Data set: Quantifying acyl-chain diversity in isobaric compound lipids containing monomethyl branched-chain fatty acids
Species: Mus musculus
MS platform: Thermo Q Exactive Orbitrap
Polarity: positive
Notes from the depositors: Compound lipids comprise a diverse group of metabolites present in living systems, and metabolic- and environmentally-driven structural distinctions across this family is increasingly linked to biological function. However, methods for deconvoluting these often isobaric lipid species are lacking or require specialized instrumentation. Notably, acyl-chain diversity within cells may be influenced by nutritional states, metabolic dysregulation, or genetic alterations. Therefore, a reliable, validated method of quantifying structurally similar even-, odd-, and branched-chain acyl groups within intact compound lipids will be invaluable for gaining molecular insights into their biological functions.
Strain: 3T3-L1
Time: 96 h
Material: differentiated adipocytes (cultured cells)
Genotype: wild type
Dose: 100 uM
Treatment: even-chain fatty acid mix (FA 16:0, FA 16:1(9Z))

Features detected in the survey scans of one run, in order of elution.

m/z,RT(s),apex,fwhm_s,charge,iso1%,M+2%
1629.491,1554,9.4e5,5,1,139,68
461.362,1554,2.5e5,15,-,-,-
789.733,1555,1.0e6,10,1,73,-
202.687,1555,5.1e5,8,-,-,-
313.273,1555,4.5e5,8,-,-,-
876.839,1555,3.5e5,7,-,-,-
445.120,1555,2.9e5,6,-,-,-
202.938,1555,2.8e5,7,-,-,-
854.807,1556,1.5e6,9,-,-,-
523.471,1556,1.1e6,5,-,-,-
547.471,1556,9.3e5,10,-,-,-
879.741,1556,9.0e5,12,-,-,-
1604.478,1556,8.5e5,6,-,-,-
561.487,1556,5.6e5,14,-,-,-
833.689,1556,4.1e5,7,-,-,-
750.557,1556,3.7e5,22,-,-,-
508.480,1556,3.5e5,8,-,-,-
794.722,1557,2.5e6,3,1,60,-
1608.430,1557,2.0e6,7,1,110,73
818.759,1557,1.5e6,9,1,60,-
792.707,1557,1.4e6,8,1,74,-
832.738,1557,1.1e6,8,-,-,-
807.726,1557,7.9e5,9,-,-,-
521.456,1557,4.7e5,9,-,-,-
828.714,1557,3.4e5,8,-,-,-
765.577,1557,3.0e5,7,-,-,-
210.084,1558,1.7e5,10,-,-,-
509.492,1559,2.5e6,9,1,34,-
831.683,1559,2.1e6,9,1,63,-
785.699,1559,7.5e5,6,-,-,-
521.492,1559,6.6e5,10,-,-,-
1611.440,1559,4.7e5,5,-,-,-
546.399,1559,3.9e5,34,-,-,-
1675.476,1559,3.3e5,9,-,-,-
524.475,1559,2.9e5,7,-,-,-
438.348,1559,1.9e5,8,-,-,-
763.717,1560,6.8e5,10,1,70,-
940.831,1560,5.3e5,9,1,65,-
912.798,1560,3.3e5,5,-,-,-
873.667,1560,3.0e5,5,-,-,-
884.712,1560,2.7e5,4,-,-,-
809.775,1560,2.4e5,3,-,-,-
591.429,1560,1.7e5,10,-,-,-
818.721,1560,2.2e6,4,1,50,-
846.753,1560,2.1e6,4,-,-,-
794.721,1560,2.0e6,4,-,-,-
806.723,1560,1.3e6,9,-,-,-
535.473,1560,1.2e6,14,1,47,-
780.707,1560,4.6e5,6,-,-,-
422.326,1560,3.5e5,15,-,-,-
737.701,1560,2.2e5,6,-,-,-
1205.985,1560,1.9e5,5,-,-,-
635.455,1560,1.8e5,8,-,-,-
834.753,1561,2.4e6,4,1,55,-
450.357,1561,2.2e6,15,-,-,-
796.738,1561,2.0e6,4,-,-,-
808.737,1561,1.9e6,4,-,-,-
754.727,1561,7.3e5,7,1,52,-
853.726,1561,5.6e5,7,-,-,-
481.461,1561,5.4e5,9,1,38,-
827.709,1561,5.1e5,7,-,-,-
856.776,1561,4.9e5,6,1,61,-
433.330,1561,3.6e5,16,-,-,-
1648.458,1561,3.3e5,6,1,85,-
511.499,1561,2.6e5,6,-,-,-
1073.948,1561,2.1e5,5,-,-,-
430.243,1561,1.8e5,8,-,-,-
599.503,1561,1.7e5,5,-,-,-
803.543,1561,1.7e5,5,-,-,-
798.704,1561,1.7e5,3,-,-,-
482.404,1561,1.7e5,3,-,-,-
1676.485,1561,1.7e5,6,-,-,-
507.476,1562,9.1e5,13,-,-,-
429.239,1562,3.4e5,8,-,-,-
919.772,1562,2.2e5,7,-,-,-
1727.506,1562,1.7e5,6,-,-,-
240.268,1562,1.7e5,9,-,-,-
952.831,1563,1.0e6,9,1,75,48
537.522,1563,6.3e5,7,-,-,-
931.775,1563,6.1e5,7,1,54,-
1700.488,1563,3.4e5,9,1,123,90
391.310,1563,3.0e5,6,-,-,-
923.745,1564,1.4e6,6,1,55,30
934.822,1564,2.4e5,6,1,73,-
965.730,1564,2.4e5,5,-,-,-
766.728,1564,2.3e5,5,-,-,-
885.792,1564,2.3e5,3,1,84,-
958.878,1565,2.4e6,7,1,66,-
944.863,1565,2.1e6,7,1,64,-
943.848,1565,3.6e5,7,-,-,-
942.844,1565,3.5e5,10,-,-,-
1792.550,1565,2.8e5,3,1,109,-
845.700,1565,2.0e5,5,-,-,-
986.910,1566,2.2e6,7,1,78,25
493.407,1566,1.4e6,21,-,-,-
896.806,1566,1.2e6,8,1,48,-
829.725,1566,9.6e5,8,1,56,20
905.755,1566,5.6e5,8,1,72,-
391.257,1566,3.0e5,13,-,-,-
966.734,1566,2.5e5,4,-,-,-
970.880,1566,2.5e5,5,-,-,-
1766.537,1567,8.5e5,5,1,159,89
984.895,1567,2.5e5,8,1,66,-
916.829,1567,1.4e6,11,1,72,-
939.714,1567,4.7e5,5,-,-,-
394.293,1567,2.4e5,16,-,-,-
327.007,1567,1.8e5,12,-,-,-
859.775,1568,8.0e5,9,-,-,-
219.449,1568,3.4e5,10,-,-,-
870.791,1569,1.7e6,7,1,64,21
860.772,1569,7.9e5,11,1,50,-
563.539,1569,3.9e5,4,-,-,-
908.806,1570,1.6e6,7,-,-,-
846.790,1570,7.0e5,8,-,-,-
219.199,1570,5.4e5,9,-,-,-
1735.565,1570,5.0e5,4,1,118,-
909.809,1571,1.6e6,7,1,34,-
1709.549,1571,9.3e5,6,1,128,69
239.148,1571,2.0e5,8,-,-,-
876.730,1572,1.9e6,9,1,64,-
605.548,1572,1.1e6,11,1,61,-
265.252,1572,4.6e5,7,-,-,-
547.508,1573,5.1e5,12,-,-,-
1683.536,1573,2.5e6,5,1,97,68
833.760,1573,9.9e5,7,-,-,-
212.695,1573,9.5e5,9,-,-,-
212.946,1573,4.7e5,9,-,-,-
316.211,1573,3.6e5,11,-,-,-
834.756,1574,1.8e6,6,-,-,-
818.723,1574,1.0e6,5,-,-,-
563.502,1574,8.6e5,11,-,-,-
914.815,1575,1.7e6,8,-,-,-
537.523,1575,8.4e5,8,-,-,-
549.522,1576,1.3e6,11,1,44,-
850.942,1576,7.6e5,6,-,-,-
858.788,1576,6.0e5,18,-,-,-
579.534,1577,2.3e6,7,1,38,-
855.804,1577,1.1e6,13,-,-,-
803.748,1577,3.5e5,9,-,-,-
1657.520,1578,1.7e6,7,1,106,67
897.857,1578,1.4e6,9,-,-,-
206.191,1578,8.7e5,9,-,-,-
452.321,1578,3.8e5,16,-,-,-
206.442,1578,3.7e5,8,-,-,-
576.506,1579,5.1e5,16,-,-,-
538.490,1579,4.6e5,6,-,-,-
420.318,1579,3.7e5,8,-,-,-
1631.504,1579,2.3e6,7,1,120,67
810.752,1580,2.1e6,3,-,-,-
888.799,1580,2.0e6,9,1,77,-
808.738,1580,1.9e6,3,1,48,-
846.750,1580,1.6e6,3,-,-,-
835.755,1580,1.4e6,5,-,-,-
794.722,1580,1.3e6,11,-,-,-
537.487,1580,6.5e5,9,-,-,-
313.273,1580,4.6e5,17,-,-,-
521.492,1581,2.1e6,9,1,35,-
535.507,1581,1.8e6,10,1,52,-
575.502,1581,1.3e6,17,-,-,-
535.472,1581,5.5e5,8,-,-,-
777.732,1583,7.2e5,9,1,78,-
1703.505,1583,2.8e5,3,-,-,-
1676.490,1584,4.3e5,6,-,-,-
888.687,1584,3.5e5,4,-,-,-
679.482,1584,1.7e5,6,-,-,-
768.743,1585,1.4e6,7,1,63,16
495.476,1585,1.1e6,7,1,29,-
509.492,1585,9.4e5,7,1,30,-
751.717,1585,3.6e5,5,1,45,-
887.684,1585,3.3e5,7,-,-,-
1650.476,1585,2.6e5,4,1,126,-
601.519,1585,1.7e5,5,-,-,-
240.268,1586,7.4e5,9,1,18,-
811.715,1586,7.4e5,7,1,45,-
799.715,1586,5.1e5,9,1,82,-
933.787,1586,2.7e5,7,-,-,-
1678.498,1586,2.7e5,5,-,-,-
987.913,1586,2.2e5,10,-,-,-
821.742,1586,1.5e6,3,-,-,-
834.753,1586,1.1e6,4,-,-,-
846.753,1586,1.0e6,4,1,59,-
808.736,1586,8.3e5,4,-,-,-
796.735,1586,7.2e5,4,1,69,-
958.878,1586,2.6e5,10,-,-,-
860.769,1586,2.3e5,9,-,-,-
1046.932,1586,2.0e5,8,-,-,-
848.805,1586,1.9e5,5,-,-,-
794.722,1587,8.9e5,4,1,50,-
811.757,1587,7.3e5,4,1,29,-
944.861,1587,4.5e5,13,1,58,-
773.698,1587,2.5e5,6,-,-,-
853.725,1587,2.1e5,11,-,-,-
841.725,1587,2.0e5,5,-,-,-
828.713,1587,1.9e5,9,-,-,-
780.743,1588,1.0e6,7,1,65,-
523.472,1588,9.2e5,14,1,47,-
921.788,1588,7.1e5,8,1,61,-
915.776,1588,4.8e5,8,1,53,-
942.846,1588,4.3e5,12,1,90,-
940.830,1588,3.2e5,9,-,-,-
1000.926,1588,1.8e5,7,1,84,-
843.741,1589,2.1e6,8,1,55,19
860.719,1589,2.6e5,7,-,-,-
236.083,1589,2.5e5,11,-,-,-
785.698,1589,2.4e5,3,1,60,-
973.897,1589,2.1e5,13,-,-,-
593.568,1589,1.7e5,12,-,-,-
914.815,1590,8.4e5,8,1,64,-
986.909,1590,3.7e5,9,-,-,-
913.836,1591,2.2e5,10,-,-,-
1768.552,1591,2.2e5,8,1,97,66
974.910,1592,1.8e6,8,1,77,26
947.882,1592,1.4e6,9,-,-,-
391.257,1592,3.0e5,14,-,-,-
953.729,1592,2.7e5,8,1,82,-
391.262,1592,2.6e5,9,-,-,-
827.709,1592,1.9e5,11,-,-,-
780.707,1592,1.9e5,14,-,-,-
617.550,1592,1.7e5,8,-,-,-
860.806,1592,2.5e6,7,1,62,-
960.894,1592,2.5e6,8,1,69,23
932.863,1592,1.8e6,9,1,68,-
911.747,1592,1.1e6,9,1,56,28
537.523,1592,9.8e5,7,1,37,14
889.761,1592,9.2e5,6,-,-,-
954.846,1592,5.2e5,18,-,-,-
868.780,1592,3.6e5,5,-,-,-
611.539,1592,2.6e5,9,1,49,-
888.838,1592,1.9e5,5,-,-,-
816.757,1592,1.7e5,7,-,-,-
843.779,1593,2.6e5,7,1,80,28
940.868,1593,1.9e5,5,-,-,-
589.554,1594,7.6e5,8,1,43,-
1742.539,1596,4.6e5,7,1,117,87
369.351,1596,2.4e5,6,-,-,-
1716.523,1597,1.6e6,6,1,125,77
605.550,1597,6.4e5,8,1,29,-
927.714,1597,4.9e5,9,1,60,41
1260.033,1597,2.6e5,8,1,89,-
216.199,1597,2.6e5,8,-,-,-
952.831,1597,1.8e5,7,-,-,-
933.788,1598,3.8e5,4,1,41,-
937.743,1598,3.7e5,8,1,79,-
1686.512,1598,2.8e5,4,1,120,85
1711.567,1598,2.0e5,4,1,116,90
817.763,1598,1.4e6,9,1,73,20
563.504,1598,1.3e6,16,1,43,-
864.870,1598,1.1e6,8,1,71,-
904.869,1598,4.8e5,7,1,77,-
876.837,1598,3.2e5,8,1,62,-
918.884,1598,3.0e5,9,1,70,-
840.750,1599,1.2e6,5,1,28,-
862.822,1599,8.0e5,11,1,53,-
896.806,1599,6.6e5,7,1,71,-
589.518,1599,3.1e5,14,1,47,-
855.722,1600,1.8e5,5,-,-,-
1690.508,1601,1.1e6,6,1,113,71
868.817,1602,1.8e6,13,1,17,-
846.790,1602,1.0e6,9,1,64,-
579.534,1602,8.5e5,9,1,43,-
549.522,1602,8.5e5,10,-,-,-
872.805,1602,4.3e5,8,1,79,-
901.699,1602,3.4e5,9,1,46,46
1660.505,1602,2.7e5,7,1,131,86
859.714,1603,2.0e6,9,1,62,24
1664.491,1603,1.2e6,5,1,106,67
391.304,1603,3.0e5,7,-,-,-
1234.017,1603,2.4e5,8,1,85,-
209.695,1603,2.2e5,7,-,-,-
1634.479,1604,5.7e5,7,1,121,69
907.773,1604,3.5e5,7,1,60,-
911.727,1604,3.2e5,8,-,-,-
850.821,1604,8.7e5,8,1,62,-
878.853,1605,1.1e6,10,1,58,-
837.809,1605,9.1e5,9,-,-,-
892.869,1605,8.2e5,9,1,73,-
820.775,1606,2.1e6,8,1,61,-
829.702,1606,4.1e5,9,1,69,31
1080.920,1606,1.8e5,19,-,-,-
1100.978,1607,3.2e5,28,1,67,-
825.730,1607,2.8e5,9,1,65,-
523.508,1608,1.5e6,9,1,36,7
1074.962,1608,4.4e5,23,1,87,-
787.714,1609,1.7e6,7,1,55,15
765.732,1609,1.2e6,7,1,51,14
852.836,1609,4.9e5,6,1,46,-
958.875,1609,4.8e5,14,1,60,-
824.806,1609,3.6e5,8,1,68,-
1000.925,1609,3.2e5,10,-,-,-
803.688,1609,2.4e5,7,1,43,-
523.472,1610,8.5e5,7,1,32,-
391.262,1610,2.8e5,10,-,-,-
935.803,1611,9.1e5,11,1,72,20
866.852,1611,3.4e5,7,1,58,-
858.794,1611,3.0e5,7,1,55,-
240.268,1611,2.5e5,11,-,-,-
1014.941,1611,2.3e5,10,1,77,-
1079.916,1611,2.3e5,21,-,-,-
794.759,1611,1.1e6,7,1,57,-
537.489,1611,8.9e5,16,1,42,-
956.863,1611,6.9e5,28,1,66,-
236.083,1611,3.4e5,14,-,-,-
1001.930,1611,2.5e5,10,1,42,-
924.837,1611,2.2e5,8,1,77,-
799.714,1611,2.2e5,7,-,-,-
800.717,1611,2.0e5,8,1,36,-
951.777,1611,2.0e5,9,1,59,-
973.897,1612,2.0e5,14,-,-,-
928.832,1613,9.5e5,7,1,68,-
857.756,1613,6.3e5,8,1,55,-
986.910,1613,2.6e5,13,1,85,-
631.565,1613,2.1e5,11,1,49,-
946.878,1614,1.6e6,9,1,57,-
854.807,1614,1.4e6,10,1,21,-
925.761,1614,1.2e6,8,1,66,27
874.822,1614,4.2e5,10,1,63,-
974.910,1615,2.2e6,9,1,74,24
960.894,1615,1.8e6,9,1,63,-
988.926,1615,1.8e6,9,1,81,26
1796.582,1615,2.3e5,7,1,122,60
1048.948,1615,2.2e5,18,-,-,-
967.744,1615,2.2e5,8,-,-,-
898.821,1617,6.8e5,7,1,69,20
851.786,1617,1.8e6,3,-,-,-
825.772,1617,1.4e6,3,-,-,-
796.737,1617,4.3e5,3,-,-,-
551.538,1617,2.6e5,12,1,45,-
1049.950,1617,1.8e5,20,-,-,-
937.841,1617,1.8e5,7,-,-,-
391.318,1617,1.7e5,17,-,-,-
575.539,1618,5.1e5,9,-,-,-
1770.568,1618,3.6e5,8,1,115,80
576.542,1619,3.3e5,5,-,-,-
968.747,1619,1.9e5,12,1,94,-
853.761,1620,4.2e5,6,1,62,-
951.757,1620,3.9e5,8,1,59,-
831.777,1620,2.9e5,9,-,-,-
589.554,1620,2.5e5,9,-,-,-
1275.051,1620,2.2e5,9,1,50,-
219.703,1620,1.9e5,9,-,-,-
899.745,1621,2.1e6,9,1,72,28
1744.554,1621,1.3e6,6,1,104,83
941.729,1621,3.9e5,9,1,72,54
591.533,1621,2.1e5,9,1,62,-
820.737,1622,2.4e6,7,1,56,-
848.769,1622,2.0e6,7,1,68,-
836.768,1622,1.4e6,6,1,64,-
876.799,1622,1.0e6,6,-,-,-
818.723,1622,9.6e5,3,-,-,-
834.753,1622,9.6e5,6,1,66,-
808.737,1622,9.4e5,7,1,39,-
846.755,1622,8.5e5,7,1,55,-
794.722,1622,6.8e5,6,1,63,-
810.751,1622,6.0e5,6,1,47,-
862.782,1622,5.9e5,3,1,79,-
806.722,1622,5.7e5,7,-,-,-
792.707,1622,5.3e5,5,-,-,-
796.736,1622,4.8e5,3,1,73,-
912.835,1622,4.7e5,11,-,-,-
874.783,1622,4.1e5,7,1,74,-
878.701,1622,3.8e5,8,-,-,-
826.775,1622,3.4e5,4,-,-,-
832.738,1622,2.8e5,9,-,-,-
915.773,1622,1.8e5,5,1,64,-
603.534,1623,7.3e5,15,1,43,-
910.822,1623,6.3e5,7,1,78,-
878.745,1623,5.6e5,7,-,-,-
1274.047,1623,2.4e5,8,-,-,-
832.781,1623,2.1e5,12,1,35,-
860.805,1623,1.7e6,9,1,59,-
577.553,1623,3.1e5,10,-,-,-
369.351,1623,2.2e5,10,-,-,-
578.557,1623,1.9e5,9,-,-,-
1718.537,1624,7.3e5,7,1,104,81
916.830,1625,4.1e5,6,-,-,-
563.539,1626,1.7e6,10,1,45,-
882.832,1626,1.5e6,14,1,26,-
886.821,1626,9.5e5,8,1,70,-
915.715,1626,4.3e5,8,1,54,48
1248.033,1626,3.7e5,8,-,-,-
851.825,1626,3.7e5,9,-,-,-
1088.978,1626,2.6e5,17,1,81,-
1687.565,1626,2.0e5,5,-,-,-
873.729,1627,2.1e6,9,1,57,20
827.745,1627,1.4e6,10,1,62,22
1692.523,1627,1.2e6,6,1,96,70
805.763,1627,1.1e6,8,1,61,19
565.517,1627,3.6e5,8,1,47,-
892.868,1627,3.4e5,9,1,74,-
925.741,1627,3.3e5,6,1,59,-
843.719,1627,1.8e5,9,-,-,-
536.511,1627,1.8e5,10,-,-,-
213.199,1627,1.7e5,8,-,-,-
563.504,1628,5.7e5,9,1,48,-
1662.510,1628,2.1e5,7,1,148,94
850.818,1629,5.9e5,15,-,-,-
1249.035,1629,1.8e5,9,-,-,-
865.840,1629,1.7e5,8,-,-,-
839.746,1630,7.3e5,8,1,68,-
906.884,1630,2.2e5,9,1,72,-
